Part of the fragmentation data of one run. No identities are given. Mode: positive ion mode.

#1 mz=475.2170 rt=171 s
Peak	m/z (Th)	height
1	70.0063	23
2	84.0267	10
3	86.0051	10
4	86.0430	6
5	120.0368	8
6	129.0610	14
7	143.0423	11
8	143.0785	6
9	155.0429	7
10	156.0409	6
11	159.0207	9
12	171.0405	32
13	183.1161	10
14	189.0918	8
15	219.0538	18
16	226.1268	9
17	229.1286	100
18	302.1568	24

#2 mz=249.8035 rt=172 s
Peak	m/z (Th)	height
1	70.0071	74
2	84.0278	17
3	86.0437	12
4	110.0249	100
5	111.0294	8
6	112.0404	47
7	115.0421	16
8	150.9312	9
9	155.0692	8
10	162.0655	12
11	166.0968	8
12	176.0863	29
13	195.0830	11
14	221.1131	19
15	229.1300	11
16	231.1009	61
17	232.0987	9
18	238.1380	22

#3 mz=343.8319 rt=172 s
Peak	m/z (Th)	height
1	70.0076	30
2	84.0266	16
3	86.0430	27
4	104.9867	10
5	110.0245	100
6	120.0405	16
7	129.0592	31
8	147.0749	16
9	163.0386	33
10	217.1064	24
11	229.1305	36
12	231.0979	12
13	240.1031	18
14	244.1435	41
15	248.1233	11
16	266.1432	11
17	274.1301	12
18	288.1303	12

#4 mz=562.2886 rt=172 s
Peak	m/z (Th)	height
1	70.0064	8
2	104.0043	14
3	130.0445	5
4	141.0273	3
5	157.0604	3
6	159.0400	2
7	175.0739	11
8	185.0600	24
9	186.0654	2
10	203.0732	13
11	229.0750	2
12	229.1292	100
13	230.1320	16
14	316.1183	5
15	360.1825	7

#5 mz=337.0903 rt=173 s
Peak	m/z (Th)	height
1	70.0060	19
2	84.0272	17
3	98.9254	7
4	110.0242	100
5	120.0367	16
6	129.0601	17
7	130.0431	15
8	136.0371	7
9	147.0753	9
10	183.1173	7
11	197.9465	6
12	231.0993	6
13	244.1429	18
14	252.9444	9
15	254.1308	7
16	266.1378	7
17	292.9658	13
18	337.0889	13

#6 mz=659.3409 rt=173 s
Peak	m/z (Th)	height
1	70.0073	4
2	169.0618	4
3	171.0787	5
4	217.1057	24
5	218.1092	4
6	245.0903	100
7	246.0939	14
8	268.1446	12
9	316.1507	5
10	387.2276	4
11	392.1715	7
12	415.2252	4
13	489.2289	17
14	490.2357	4
15	560.2681	3

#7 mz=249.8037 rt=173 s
Peak	m/z (Th)	height
1	70.0067	65
2	84.0267	39
3	95.0104	11
4	110.0238	95
5	112.0407	52
6	115.0417	20
7	129.0607	14
8	156.0395	12
9	157.0710	13
10	162.0670	20
11	167.0820	12
12	176.0844	51
13	195.0842	15
14	229.1275	18
15	231.0995	100
16	237.1118	12
17	238.1403	13
18	246.1406	16

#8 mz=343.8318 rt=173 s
Peak	m/z (Th)	height
1	70.0068	37
2	84.0269	50
3	86.0430	34
4	110.0238	100
5	120.0372	21
6	129.0592	29
7	130.0439	17
8	147.0744	25
9	163.0400	19
10	213.0611	27
11	215.1120	37
12	217.1062	24
13	229.1276	29
14	243.1099	61
15	244.1423	62
16	266.1437	23
17	288.1313	17
18	341.1642	25

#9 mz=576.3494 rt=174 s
Peak	m/z (Th)	height
1	70.0068	8
2	110.0244	35
3	116.0252	16
4	138.0263	7
5	178.1011	18
6	183.1169	53
7	184.1203	7
8	211.1163	68
9	212.1188	9
10	223.1288	100
11	224.1323	13
12	229.1297	14
13	251.1277	76
14	252.1300	10
15	326.1924	36
16	327.1957	6
17	461.2817	15
18	576.3499	20

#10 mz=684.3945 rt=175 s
Peak	m/z (Th)	height
1	86.0429	10
2	155.0438	8
3	213.0595	5
4	215.1127	16
5	217.0910	12
6	230.0882	100
7	231.0923	13
8	243.1102	92
9	244.1111	14
10	254.1276	7
11	328.2064	5
12	329.1710	7
13	356.2065	47
14	357.2063	13
15	427.2831	4
16	455.2809	7
17	470.2522	5
18	681.3201	4

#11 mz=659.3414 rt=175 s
Peak	m/z (Th)	height
1	70.0068	9
2	120.0350	3
3	143.0785	5
4	171.0790	5
5	217.1060	25
6	218.1086	3
7	227.0774	3
8	229.1281	3
9	245.0904	100
10	246.0936	18
11	268.1448	11
12	387.2308	4
13	392.1729	7
14	415.2234	3
15	489.2297	16
16	490.2391	6
17	560.2665	4
18	657.3361	3

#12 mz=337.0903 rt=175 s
Peak	m/z (Th)	height
1	70.0063	23
2	84.0268	26
3	110.0247	100
4	111.0278	7
5	120.0369	25
6	129.0605	30
7	130.0445	12
8	139.0801	9
9	147.0758	24
10	155.0522	9
11	168.0797	8
12	186.0966	9
13	201.0948	13
14	231.0999	9
15	244.1409	36
16	266.1412	13
17	292.9713	11
18	337.0863	15

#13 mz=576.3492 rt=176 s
Peak	m/z (Th)	height
1	110.0245	39
2	116.0252	16
3	138.0258	8
4	178.1007	21
5	183.1173	63
6	184.1199	6
7	206.1000	5
8	211.1164	70
9	212.1201	9
10	223.1293	100
11	224.1330	13
12	229.1288	11
13	251.1274	76
14	252.1303	12
15	326.1925	36
16	327.1956	6
17	461.2820	12
18	576.3490	15

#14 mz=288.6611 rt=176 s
Peak	m/z (Th)	height
1	70.0067	14
2	86.0432	6
3	92.9947	2
4	95.0087	2
5	110.0244	100
6	111.0269	5
7	116.0255	32
8	138.0253	6
9	178.1010	35
10	179.1040	4
11	183.1196	3
12	206.0999	4
13	223.1289	59
14	224.1318	10
15	234.0987	3
16	251.1278	31
17	252.1318	5

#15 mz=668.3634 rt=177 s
Peak	m/z (Th)	height
1	70.0072	4
2	167.0470	5
3	184.0766	12
4	195.0467	6
5	201.0941	9
6	212.0752	57
7	213.0777	7
8	229.0934	3
9	229.1294	100
10	230.1324	14
11	264.1134	3
12	309.1310	8
13	326.1570	8
14	343.1839	10
15	377.2080	3
16	423.2159	5
17	440.2430	47
18	441.2464	11

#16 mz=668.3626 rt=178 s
Peak	m/z (Th)	height
1	70.0069	4
2	167.0467	9
3	184.0775	12
4	195.0461	7
5	201.0940	12
6	212.0753	63
7	213.0788	8
8	229.0940	3
9	229.1297	100
10	230.1337	16
11	264.1135	5
12	309.1334	7
13	326.1554	9
14	343.1856	9
15	377.2093	4
16	423.2128	8
17	440.2426	46
18	441.2451	9

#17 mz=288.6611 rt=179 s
Peak	m/z (Th)	height
1	70.0071	15
2	86.0428	10
3	110.0246	100
4	111.0270	8
5	116.0253	29
6	120.0346	3
7	129.0617	4
8	138.0266	7
9	178.1012	32
10	179.1042	4
11	181.0762	3
12	183.1197	3
13	206.1015	4
14	223.1288	49
15	224.1316	8
16	234.0994	3
17	251.1273	24
18	252.1299	4

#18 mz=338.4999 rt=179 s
Peak	m/z (Th)	height
1	70.0063	36
2	84.0264	22
3	110.0246	100
4	120.0365	29
5	129.0595	43
6	130.0454	16
7	139.0825	9
8	147.0746	37
9	156.0408	10
10	184.0776	16
11	217.1078	21
12	226.1026	13
13	226.1285	13
14	240.1012	18
15	244.1425	71
16	245.1460	14
17	266.1396	15
18	292.9655	13

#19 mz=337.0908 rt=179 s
Peak	m/z (Th)	height
1	70.0070	31
2	84.0259	30
3	96.0301	14
4	98.9247	11
5	110.0246	100
6	116.9401	10
7	120.0365	21
8	129.0594	30
9	130.0449	13
10	139.0819	9
11	147.0739	31
12	155.0571	8
13	167.0476	9
14	201.0943	12
15	244.1415	36
16	266.1420	16
17	292.9677	11
18	337.0887	13

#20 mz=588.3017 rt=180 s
Peak	m/z (Th)	height
1	70.0066	15
2	120.0361	7
3	199.0782	36
4	217.1069	33
5	218.1132	4
6	227.0767	56
7	228.0784	4
8	229.0921	20
9	245.1028	19
10	246.1062	5
11	247.1061	11
12	302.1539	5
13	326.1536	6
14	344.1676	100
15	345.1712	22
16	491.2439	9
17	558.0135	4
18	588.3006	8

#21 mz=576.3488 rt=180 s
Peak	m/z (Th)	height
1	110.0246	41
2	116.0255	21
3	178.1013	19
4	183.1169	70
5	184.1211	8
6	211.1167	71
7	212.1204	16
8	223.1292	100
9	224.1314	14
10	229.1295	16
11	234.0997	7
12	251.1275	81
13	252.1317	12
14	326.1922	42
15	327.1935	11
16	439.2823	6
17	461.2777	10
18	576.3450	18

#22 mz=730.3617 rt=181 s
Peak	m/z (Th)	height
1	70.0075	10
2	101.0218	7
3	129.0577	5
4	147.0747	14
5	217.1068	28
6	218.1086	7
7	226.1277	10
8	227.0781	9
9	233.1409	9
10	244.1415	91
11	245.1444	18
12	340.1193	28
13	344.1674	27
14	389.2073	6
15	391.2247	9
16	488.2841	17
17	489.2845	6
18	730.3617	100

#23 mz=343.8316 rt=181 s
Peak	m/z (Th)	height
1	70.0064	27
2	84.0268	29
3	110.0247	100
4	115.0410	12
5	116.0257	10
6	120.0363	22
7	129.0594	26
8	130.0442	21
9	147.0743	24
10	163.0403	23
11	197.0757	7
12	217.1085	12
13	240.1059	16
14	244.1425	31
15	261.1076	8
16	266.1409	16
17	288.1348	23
18	341.1655	16

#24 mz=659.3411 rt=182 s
Peak	m/z (Th)	height
1	70.0071	7
2	120.0366	15
3	141.0625	23
4	169.0628	41
5	199.0778	16
6	217.1067	8
7	227.0764	35
8	229.0922	12
9	245.1023	8
10	247.1066	9
11	298.1365	7
12	316.1493	9
13	326.1572	6
14	344.1679	100
15	345.1716	19
16	413.2106	6
17	491.2454	15
18	659.3417	30

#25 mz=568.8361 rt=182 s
Peak	m/z (Th)	height
1	70.0073	7
2	86.0431	5
3	129.0597	6
4	133.0209	3
5	186.0919	7
6	213.0597	15
7	226.0935	14
8	228.1460	3
9	230.0885	100
10	231.0916	12
11	284.1044	4
12	329.1655	3
13	339.1880	12
14	397.1971	4
15	440.2418	3
16	468.2378	20
17	469.2405	4
18	567.3128	4

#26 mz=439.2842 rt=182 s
Peak	m/z (Th)	height
1	70.0066	18
2	86.0438	12
3	110.0247	7
4	116.0260	18
5	126.0138	5
6	129.0611	4
7	136.0347	3
8	183.1176	100
9	184.1193	10
10	211.1158	77
11	212.1211	11
12	213.1183	2
13	229.1286	30
14	230.1303	3
15	324.2146	13
16	326.1925	10
17	394.1868	4
18	439.2849	4

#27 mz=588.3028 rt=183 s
Peak	m/z (Th)	height
1	70.0062	21
2	116.0262	15
3	183.1177	32
4	186.0922	16
5	199.0763	31
6	211.1151	23
7	217.1068	24
8	227.0787	51
9	229.0941	15
10	235.1299	10
11	245.1031	15
12	263.1291	38
13	326.1903	11
14	344.1688	100
15	345.1711	16
16	473.2798	13
17	491.2446	11
18	558.0089	11

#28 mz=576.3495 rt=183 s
Peak	m/z (Th)	height
1	70.0073	9
2	110.0245	32
3	116.0254	14
4	138.0246	7
5	178.1019	21
6	183.1179	53
7	206.1010	9
8	211.1169	62
9	212.1202	10
10	223.1295	100
11	224.1331	13
12	229.1300	14
13	251.1276	70
14	252.1321	13
15	326.1899	39
16	327.1989	6
17	461.2843	12
18	576.3493	27

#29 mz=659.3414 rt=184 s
Peak	m/z (Th)	height
1	70.0071	6
2	120.0361	11
3	141.0629	22
4	169.0633	38
5	199.0782	19
6	217.1061	8
7	227.0772	28
8	228.0812	5
9	229.0925	10
10	245.1036	11
11	247.1064	10
12	298.1377	7
13	316.1495	8
14	326.1542	7
15	344.1685	100
16	345.1709	17
17	491.2454	17
18	659.3419	28

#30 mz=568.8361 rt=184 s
Peak	m/z (Th)	height
1	70.0059	6
2	86.0427	6
3	120.0338	4
4	127.0446	5
5	129.0613	6
6	133.0200	9
7	186.0927	13
8	213.0606	13
9	226.0940	19
10	230.0882	100
11	231.0905	12
12	243.1152	6
13	284.1069	7
14	339.1880	16
15	358.1842	5
16	397.1983	6
17	468.2393	29
18	469.2331	7

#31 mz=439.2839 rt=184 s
Peak	m/z (Th)	height
1	70.0073	18
2	83.9912	6
3	84.0272	12
4	86.0428	27
5	110.0239	13
6	116.0254	30
7	129.0581	6
8	136.0348	6
9	183.1168	94
10	184.1222	10
11	195.0544	5
12	211.1168	100
13	212.1178	6
14	229.1283	27
15	271.1093	5
16	324.2151	11
17	326.1904	9
18	439.2855	8

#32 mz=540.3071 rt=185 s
Peak	m/z (Th)	height
1	70.0071	18
2	86.0446	12
3	110.0230	7
4	116.0241	10
5	141.0625	7
6	155.0797	14
7	183.0792	7
8	199.0763	7
9	200.1102	71
10	201.1049	9
11	215.1111	100
12	216.1149	11
13	226.1294	8
14	228.1116	10
15	308.1821	7
16	391.2300	7
17	409.2345	9
18	537.3028	9

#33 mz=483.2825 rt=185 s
Peak	m/z (Th)	height
1	70.0070	16
2	71.0090	5
3	86.0434	11
4	129.0610	6
5	169.1031	5
6	183.1181	26
7	199.0819	6
8	211.1180	31
9	212.0764	11
10	215.1129	100
11	216.1153	20
12	308.1781	14
13	312.1761	7
14	316.1687	5
15	391.2239	5
16	409.2329	7
17	412.2442	5
18	422.2354	6

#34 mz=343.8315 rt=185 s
Peak	m/z (Th)	height
1	70.0065	72
2	84.0267	22
3	104.9841	11
4	110.0241	100
5	120.0363	43
6	129.0598	28
7	136.0359	13
8	163.0419	21
9	169.0746	16
10	186.1035	13
11	214.1004	46
12	217.1078	20
13	226.1081	11
14	229.1287	22
15	244.1410	32
16	274.1314	12
17	311.1665	13
18	341.1655	13

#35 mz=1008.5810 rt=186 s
Peak	m/z (Th)	height
1	197.0978	6
2	226.0925	6
3	230.0885	16
4	325.1723	12
5	339.1870	11
6	438.2657	12
7	468.2403	19
8	567.3112	37
9	568.3150	9
10	581.3262	17
11	652.4026	7
12	680.4000	77
13	681.4017	27
14	751.4739	8
15	779.4713	100
16	780.4727	43
17	781.4725	11
18	1008.5814	68

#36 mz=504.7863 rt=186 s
Peak	m/z (Th)	height
1	70.0064	19
2	101.0224	11
3	110.0259	8
4	129.0615	7
5	169.0993	9
6	197.0970	11
7	213.0591	23
8	215.1095	9
9	226.0930	27
10	227.0958	9
11	229.1270	10
12	230.0880	100
13	231.0919	9
14	244.1390	7
15	325.1714	14
16	339.1880	20
17	438.2621	11
18	468.2388	21

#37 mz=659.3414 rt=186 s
Peak	m/z (Th)	height
1	70.0084	14
2	120.0356	14
3	141.0632	19
4	169.0633	46
5	199.0794	18
6	217.1029	13
7	227.0780	39
8	228.0805	6
9	229.0931	15
10	245.1016	9
11	247.1032	7
12	298.1310	10
13	316.1488	10
14	344.1694	100
15	345.1739	11
16	491.2510	18
17	492.2513	9
18	659.3434	32

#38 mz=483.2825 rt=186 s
Peak	m/z (Th)	height
1	70.0074	12
2	84.0281	4
3	86.0420	10
4	120.0357	8
5	129.0581	5
6	169.0970	5
7	183.1161	13
8	211.1168	16
9	215.1126	100
10	216.1158	7
11	230.0881	5
12	279.1436	4
13	308.1788	11
14	312.1769	5
15	313.1366	5
16	316.1806	6
17	391.2184	6
18	409.2293	7

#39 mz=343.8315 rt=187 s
Peak	m/z (Th)	height
1	70.0067	27
2	84.0266	29
3	104.9856	12
4	110.0246	100
5	120.0365	15
6	130.0452	16
7	147.0739	20
8	163.0390	21
9	169.0753	11
10	186.1021	16
11	214.0997	13
12	217.1084	14
13	229.1243	12
14	240.1024	16
15	244.1428	49
16	266.1405	18
17	274.1343	14
18	288.1321	21

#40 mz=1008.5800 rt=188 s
Peak	m/z (Th)	height
1	226.0944	9
2	230.0887	18
3	325.1731	16
4	339.1886	12
5	438.2650	8
6	468.2394	23
7	567.3124	36
8	568.3136	12
9	581.3260	18
10	652.4018	11
11	680.4001	86
12	681.4016	36
13	682.4012	9
14	751.4846	9
15	779.4704	100
16	780.4733	47
17	781.4758	15
18	1008.5811	70

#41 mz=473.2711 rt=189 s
Peak	m/z (Th)	height
1	70.0076	20
2	84.0264	3
3	120.0106	3
4	120.0355	20
5	129.0605	16
6	155.0444	5
7	156.0380	3
8	183.1185	4
9	211.1179	3
10	217.1060	31
11	218.1062	4
12	223.1257	3
13	229.1292	100
14	230.1334	13
15	245.1025	6
16	254.1247	4
17	362.1631	3
18	413.0833	3

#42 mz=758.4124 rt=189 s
Peak	m/z (Th)	height
1	70.0063	4
2	199.0789	9
3	217.1058	18
4	227.0763	23
5	229.0910	7
6	245.1057	15
7	247.1056	4
8	268.1454	12
9	326.1576	5
10	344.1680	100
11	345.1709	21
12	387.2297	4
13	415.2237	4
14	471.2177	4
15	491.2439	7
16	588.3026	29
17	589.3052	15
18	758.4137	7

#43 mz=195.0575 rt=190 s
Peak	m/z (Th)	height
1	83.0066	8
2	108.9923	4
3	110.0245	23
4	122.9984	11
5	132.9170	9
6	138.0256	100
7	139.0286	6
8	142.9147	3
9	150.9311	11
10	195.0575	34

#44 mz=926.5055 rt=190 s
Peak	m/z (Th)	height
1	169.0993	14
2	197.0970	21
3	245.0997	8
4	355.1482	8
5	373.1627	12
6	455.2592	17
7	486.2692	9
8	554.3343	23
9	555.3287	9
10	583.3254	25
11	584.3276	16
12	654.4033	9
13	682.3956	89
14	683.3987	48
15	827.4313	27
16	828.4426	9
17	923.0193	13
18	926.5046	100

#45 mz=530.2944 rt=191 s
Peak	m/z (Th)	height
1	70.0067	9
2	120.0365	8
3	127.0438	36
4	128.0470	2
5	155.0445	51
6	156.0474	5
7	183.1167	3
8	217.1065	3
9	229.1296	100
10	230.1328	15
11	245.1055	2
12	274.1359	3
13	284.1200	8
14	302.1317	6
15	376.2132	3
16	530.2949	2

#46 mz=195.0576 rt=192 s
Peak	m/z (Th)	height
1	72.8789	3
2	80.9903	2
3	83.0063	9
4	90.8951	3
5	108.9924	6
6	110.0250	22
7	122.9994	15
8	132.9165	8
9	138.0259	100
10	139.0293	7
11	150.9310	8
12	155.9376	3
13	195.0582	28

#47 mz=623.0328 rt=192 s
Peak	m/z (Th)	height
1	331.9381	8
2	351.9479	6
3	353.9444	4
4	393.9613	14
5	413.9671	10
6	415.9639	12
7	455.9796	14
8	475.9881	18
9	477.9840	30
10	540.0031	81
11	541.0057	9
12	558.0145	26
13	623.0322	100

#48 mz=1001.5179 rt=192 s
Peak	m/z (Th)	height
1	230.0889	11
2	261.0992	4
3	337.2097	8
4	365.2070	16
5	366.2108	4
6	408.1811	3
7	505.2438	3
8	577.3002	3
9	594.3239	32
10	595.3280	10
11	596.3268	4
12	741.3988	6
13	744.4165	5
14	772.4075	12
15	773.4091	8
16	838.4594	3
17	984.4864	3
18	1001.5169	100

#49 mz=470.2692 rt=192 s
Peak	m/z (Th)	height
1	70.0066	18
2	120.0371	9
3	127.0447	8
4	129.0593	8
5	155.0444	23
6	156.0483	6
7	217.1046	7
8	229.1302	100
9	230.1334	10
10	254.1251	5
11	313.6747	7
12	336.1878	5
13	342.1916	15
14	342.6913	10
15	356.1870	6
16	393.2084	5
17	410.2390	15
18	467.2659	10

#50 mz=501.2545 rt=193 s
Peak	m/z (Th)	height
1	70.0066	14
2	116.0250	9
3	120.0360	6
4	133.0191	9
5	136.0350	9
6	155.0436	15
7	173.0962	6
8	183.1164	17
9	213.0598	17
10	230.0880	100
11	231.0914	10
12	240.1471	7
13	252.1096	8
14	261.1008	8
15	301.1743	6
16	337.2137	20
17	365.2065	16
18	408.1836	5

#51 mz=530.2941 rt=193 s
Peak	m/z (Th)	height
1	70.0068	12
2	120.0367	9
3	127.0438	34
4	155.0446	57
5	156.0476	6
6	183.1180	4
7	217.1060	3
8	229.1294	100
9	230.1323	15
10	245.1061	2
11	274.1379	3
12	284.1200	8
13	302.1339	5
14	376.2124	4

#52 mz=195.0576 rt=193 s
Peak	m/z (Th)	height
1	83.0061	6
2	108.9928	5
3	110.0242	25
4	122.9993	12
5	132.9175	7
6	138.0257	100
7	139.0282	6
8	150.9313	6
9	195.0568	27

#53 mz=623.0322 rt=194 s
Peak	m/z (Th)	height
1	289.9258	4
2	329.9438	4
3	331.9372	7
4	351.9464	5
5	353.9434	4
6	393.9601	13
7	413.9666	9
8	415.9627	9
9	455.9802	12
10	475.9870	16
11	477.9834	27
12	540.0024	74
13	541.0069	10
14	558.0142	30
15	623.0327	100

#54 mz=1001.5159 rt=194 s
Peak	m/z (Th)	height
1	183.1170	4
2	230.0882	12
3	233.1055	4
4	337.2102	13
5	365.2061	15
6	408.1771	4
7	440.2437	4
8	512.2812	4
9	577.2941	4
10	594.3229	35
11	595.3226	14
12	741.3981	9
13	742.4059	4
14	744.4096	9
15	745.4079	4
16	772.4095	14
17	773.4119	8
18	1001.5167	100

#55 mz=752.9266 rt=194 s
Peak	m/z (Th)	height
1	215.1114	100
2	216.1135	8
3	226.0942	22
4	229.1289	11
5	316.1726	14
6	340.1444	26
7	344.1683	12
8	357.1757	7
9	425.2425	10
10	453.2429	36
11	522.2711	12
12	527.2761	7
13	635.3607	8
14	636.3567	8
15	638.3519	22
16	639.3525	9
17	653.3636	36
18	654.3619	9

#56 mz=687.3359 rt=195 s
Peak	m/z (Th)	height
1	70.0065	9
2	167.0472	6
3	183.1189	4
4	184.0769	5
5	185.0593	4
6	212.0743	18
7	217.0547	24
8	229.1294	100
9	230.1331	12
10	288.1000	9
11	309.1288	5
12	343.1854	5
13	440.2444	22
14	441.2452	8
15	516.2052	5
16	534.2164	15
17	535.2208	6
18	647.3058	7

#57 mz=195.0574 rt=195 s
Peak	m/z (Th)	height
1	72.8783	2
2	83.0064	7
3	108.9924	3
4	110.0246	31
5	111.0277	3
6	122.9984	11
7	132.9165	10
8	138.0258	100
9	139.0305	7
10	150.9318	8
11	168.9426	2
12	195.0580	29

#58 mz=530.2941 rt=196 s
Peak	m/z (Th)	height
1	70.0069	11
2	116.0261	4
3	120.0358	7
4	127.0438	38
5	129.0616	3
6	155.0447	45
7	156.0478	6
8	183.1204	5
9	217.1062	4
10	229.1292	100
11	230.1325	16
12	231.1343	3
13	245.1059	3
14	274.1350	4
15	284.1200	11
16	285.1249	3
17	302.1338	10
18	371.1940	4

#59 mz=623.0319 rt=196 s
Peak	m/z (Th)	height
1	289.9252	4
2	331.9397	6
3	351.9481	6
4	353.9417	4
5	393.9602	13
6	413.9673	10
7	415.9630	10
8	455.9786	15
9	457.9731	4
10	475.9874	14
11	477.9831	29
12	540.0020	77
13	541.0047	8
14	558.0153	28
15	623.0325	100

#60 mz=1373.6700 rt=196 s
Peak	m/z (Th)	height
1	212.0767	16
2	229.1293	31
3	440.2431	100
4	441.2469	25
5	534.2178	21
6	553.3314	14
7	647.3083	14
8	803.3261	11
9	821.3349	27
10	822.3367	11
11	906.4241	15
12	916.4144	23
13	917.4209	10
14	934.4205	89
15	935.4224	41
16	936.4291	14
17	1145.5104	11
18	1373.6737	66

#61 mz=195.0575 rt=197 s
Peak	m/z (Th)	height
1	72.8799	3
2	83.0057	7
3	108.9907	3
4	110.0242	18
5	111.0077	3
6	122.9998	15
7	132.9167	7
8	138.0259	100
9	139.0282	9
10	150.9305	9
11	195.0575	26

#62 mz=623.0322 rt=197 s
Peak	m/z (Th)	height
1	289.9249	5
2	331.9377	10
3	351.9452	7
4	353.9413	4
5	393.9611	17
6	413.9669	11
7	415.9622	11
8	455.9801	12
9	457.9762	5
10	475.9879	18
11	477.9840	32
12	540.0033	81
13	541.0086	8
14	558.0138	29
15	623.0324	100

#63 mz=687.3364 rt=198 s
Peak	m/z (Th)	height
1	70.0060	9
2	183.1226	5
3	185.0572	7
4	212.0739	18
5	213.0982	10
6	217.0555	20
7	229.1290	100
8	230.1330	18
9	309.1245	6
10	343.1821	10
11	428.2108	8
12	439.2821	9
13	440.2423	21
14	441.2480	6
15	534.2207	19
16	619.2757	6
17	647.3016	6
18	685.3701	11

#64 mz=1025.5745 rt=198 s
Peak	m/z (Th)	height
1	169.1024	9
2	197.0986	8
3	344.1700	11
4	373.1605	8
5	455.2588	18
6	554.3315	13
7	583.3239	34
8	584.3219	13
9	654.4013	8
10	682.3959	54
11	683.3975	21
12	781.4634	27
13	782.4678	8
14	827.4346	64
15	828.4362	31
16	829.4379	11
17	926.5112	9
18	1025.5774	100

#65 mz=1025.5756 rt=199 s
Peak	m/z (Th)	height
1	197.0984	15
2	342.1693	10
3	344.1673	10
4	441.2437	9
5	455.2588	11
6	472.2284	10
7	554.3309	20
8	583.3220	30
9	584.3270	9
10	682.3951	73
11	683.3966	27
12	781.4686	14
13	827.4353	33
14	828.4349	19
15	829.4512	10
16	926.5033	13
17	927.5051	9
18	1025.5734	100

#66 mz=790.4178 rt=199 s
Peak	m/z (Th)	height
1	70.0072	5
2	120.0367	9
3	136.0351	9
4	155.0445	12
5	229.1302	51
6	233.1042	19
7	245.1062	8
8	261.1015	17
9	286.1565	23
10	383.2182	100
11	384.2201	24
12	390.1719	5
13	408.1836	11
14	505.2397	6
15	530.2931	13
16	562.2657	6
17	627.3489	7
18	790.4194	78

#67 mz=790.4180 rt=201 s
Peak	m/z (Th)	height
1	120.0380	10
2	136.0347	11
3	155.0439	10
4	217.1077	7
5	229.1292	53
6	230.1311	13
7	233.1022	12
8	245.1048	11
9	261.1016	30
10	286.1562	28
11	383.2181	100
12	384.2196	20
13	390.1716	6
14	408.1786	12
15	530.2914	15
16	562.2623	6
17	627.3484	9
18	790.4163	86

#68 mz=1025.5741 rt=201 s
Peak	m/z (Th)	height
1	169.0997	12
2	197.0992	12
3	344.1678	9
4	455.2586	14
5	472.2316	8
6	486.2642	12
7	554.3328	21
8	583.3231	20
9	584.3279	10
10	654.3973	8
11	682.3922	78
12	683.4003	38
13	684.3934	6
14	827.4335	10
15	828.4388	8
16	829.4474	8
17	926.5007	17
18	1025.5739	100

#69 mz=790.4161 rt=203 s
Peak	m/z (Th)	height
1	120.0370	5
2	136.0338	6
3	155.0429	12
4	217.1059	6
5	229.1296	45
6	230.1330	5
7	233.1057	16
8	245.1080	10
9	261.1026	24
10	286.1560	23
11	383.2176	100
12	384.2232	12
13	408.1779	7
14	505.2409	5
15	530.2903	10
16	563.2668	5
17	627.3580	7
18	790.4182	60

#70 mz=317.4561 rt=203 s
Peak	m/z (Th)	height
1	70.0061	10
2	84.0270	19
3	98.9261	9
4	104.9858	23
5	110.0235	15
6	129.0601	44
7	132.0601	7
8	149.0217	100
9	150.0238	11
10	157.0712	9
11	183.1171	15
12	197.9442	6
13	215.9582	7
14	252.9464	10
15	256.1464	5
16	268.1534	11
17	274.9557	7
18	292.9654	20

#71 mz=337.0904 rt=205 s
Peak	m/z (Th)	height
1	70.0064	31
2	84.0280	36
3	98.9261	10
4	110.0242	100
5	116.9423	7
6	120.0362	14
7	129.0622	22
8	130.0443	14
9	139.0825	8
10	147.0751	25
11	156.0402	7
12	215.9559	10
13	231.1004	11
14	244.1414	35
15	266.1387	8
16	274.9547	8
17	292.9669	14
18	337.0916	29

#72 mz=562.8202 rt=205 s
Peak	m/z (Th)	height
1	70.0067	29
2	118.0418	25
3	120.0357	49
4	171.1150	98
5	199.0774	46
6	199.1152	44
7	217.1116	23
8	227.0771	69
9	229.0937	31
10	245.1054	29
11	292.1461	33
12	326.1545	35
13	342.1703	44
14	344.1687	100
15	358.2009	23
16	455.2606	66
17	472.2841	44
18	555.3267	39

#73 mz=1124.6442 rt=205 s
Peak	m/z (Th)	height
1	342.1664	12
2	344.1675	11
3	455.2589	10
4	472.2333	7
5	555.3253	4
6	583.3221	36
7	584.3272	10
8	585.3306	5
9	653.4040	14
10	682.3937	6
11	781.4649	49
12	782.4664	24
13	783.4708	4
14	926.5029	100
15	927.5074	41
16	928.5112	15
17	929.5093	4
18	1124.6442	45

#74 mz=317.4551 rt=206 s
Peak	m/z (Th)	height
1	84.0272	16
2	98.9255	9
3	104.9855	17
4	110.0256	14
5	116.9399	6
6	129.0594	42
7	149.0211	100
8	152.9664	6
9	157.0704	10
10	173.0957	7
11	183.1181	8
12	185.1310	6
13	194.9709	9
14	228.1415	5
15	231.0995	6
16	256.9430	8
17	274.9548	14
18	292.9723	13

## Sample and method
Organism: Bifidobacterium longum subsp. infantis
Mass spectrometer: impact HD
Time: 48 h
Extract: 50% methanol-water
Setting: anaerobic
Treatment: no supplement (control)
Strain: ATCC 15697
Medium: diluted BHI
Title: Human Gut Bacteria Pilot Biotransformation
Tags: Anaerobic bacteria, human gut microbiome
